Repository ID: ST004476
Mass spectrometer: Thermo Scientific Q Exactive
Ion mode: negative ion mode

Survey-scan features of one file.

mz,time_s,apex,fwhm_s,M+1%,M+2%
119.077,727,2.4e5,13,-,-
118.993,728,2.4e5,19,-,-
96.939,732,1.4e5,5,-,-
148.906,733,1.3e5,6,-,-
156.998,733,1.2e5,159,-,-
198.918,735,9.8e4,160,-,-
96.960,737,3.1e5,5,-,-
126.905,737,2.8e5,55,-,-
96.939,737,1.6e5,7,-,-
122.025,738,7.7e4,4,-,-
155.874,738,7.4e4,127,-,-
119.077,739,2.4e5,3,-,-
521.983,739,8.7e4,33,-,-
180.923,739,4.6e4,97,-,-
135.045,740,1.2e5,26,-,-
148.906,740,1.4e5,8,-,-
122.025,741,7.5e4,5,-,-
119.077,741,2.5e5,4,-,-
105.955,741,2.4e5,37,-,-
97.000,741,1.7e5,8,-,-
141.071,742,8.2e4,16,-,-
118.993,743,2.4e5,3,-,-
96.939,743,1.7e5,4,-,-
442.017,744,7.9e4,29,-,-
227.101,744,6.4e4,20,-,-
146.095,744,5.0e4,15,-,-
97.001,744,1.5e5,3,-,-
148.906,744,1.2e5,4,-,-
145.042,744,5.0e4,4,-,-
98.974,745,1.6e5,19,-,-
243.075,746,8.9e4,21,-,-
118.993,747,2.7e5,3,-,-
119.076,747,2.3e5,3,-,-
146.101,748,4.2e5,26,-,-
265.057,748,1.2e5,31,-,-
122.025,748,8.0e4,5,-,-
535.084,748,2.3e5,6,38,-
118.994,748,2.2e5,5,-,-
96.939,748,1.6e5,3,-,-
98.974,748,1.4e5,10,-,-
97.000,749,1.6e5,3,-,-
118.993,750,2.6e5,2,-,-
105.955,752,2.5e5,14,-,-
119.077,753,2.7e5,6,-,-
141.071,753,9.0e4,10,-,-
106.024,753,5.7e4,43,-,-
123.946,753,5.1e4,48,-,-
236.971,753,1.3e5,106,-,-
96.960,754,2.6e5,7,-,-
118.993,756,2.8e5,5,-,-
96.939,756,1.5e5,6,-,-
140.963,756,8.9e4,11,-,-
123.858,756,5.0e4,20,-,-
98.974,757,1.2e5,4,-,-
96.939,759,1.4e5,2,-,-
148.906,759,1.3e5,7,-,-
456.846,759,5.1e4,60,-,-
97.000,760,1.4e5,5,-,-
141.071,760,8.8e4,6,-,-
96.960,760,2.9e5,5,-,-
123.946,760,4.9e4,5,-,-
119.076,761,2.3e5,4,-,-
96.939,761,1.4e5,2,-,-
97.000,761,1.2e5,4,-,-
135.045,762,1.1e5,14,-,-
279.924,762,4.9e4,34,-,-
148.906,763,1.2e5,7,-,-
140.963,763,7.9e4,15,-,-
314.905,763,3.6e5,213,-,-
235.953,763,1.6e5,27,-,-
98.974,764,1.1e5,6,-,-
141.071,765,8.9e4,7,-,-
122.025,765,8.6e4,17,-,-
106.025,765,5.9e4,10,-,-
123.947,765,4.7e4,7,-,-
118.992,765,8.8e4,5,-,-
148.950,765,5.8e4,131,-,-
146.966,766,3.0e5,24,-,-
135.045,766,9.8e4,4,-,-
314.946,766,5.9e4,43,-,-
106.024,768,5.3e4,22,-,-
181.014,768,5.1e4,50,-,-
98.974,768,1.2e5,5,-,-
165.019,768,1.0e5,41,-,-
122.025,768,7.7e4,13,-,-
143.991,768,4.7e4,35,-,-
301.906,769,5.8e4,31,-,-
174.932,769,4.7e4,55,-,-
105.955,771,2.4e5,8,-,-
148.906,771,1.3e5,3,-,-
336.887,771,1.8e5,75,-,-
260.975,771,7.4e4,35,-,-
247.843,771,5.2e4,46,-,-
96.960,772,2.8e5,11,-,-
118.993,772,2.8e5,22,-,-
161.045,772,9.1e4,40,-,-
245.845,774,7.2e4,39,-,-
143.915,774,9.9e4,27,-,-
138.971,774,6.8e4,10,-,-
128.939,774,6.6e4,57,-,-
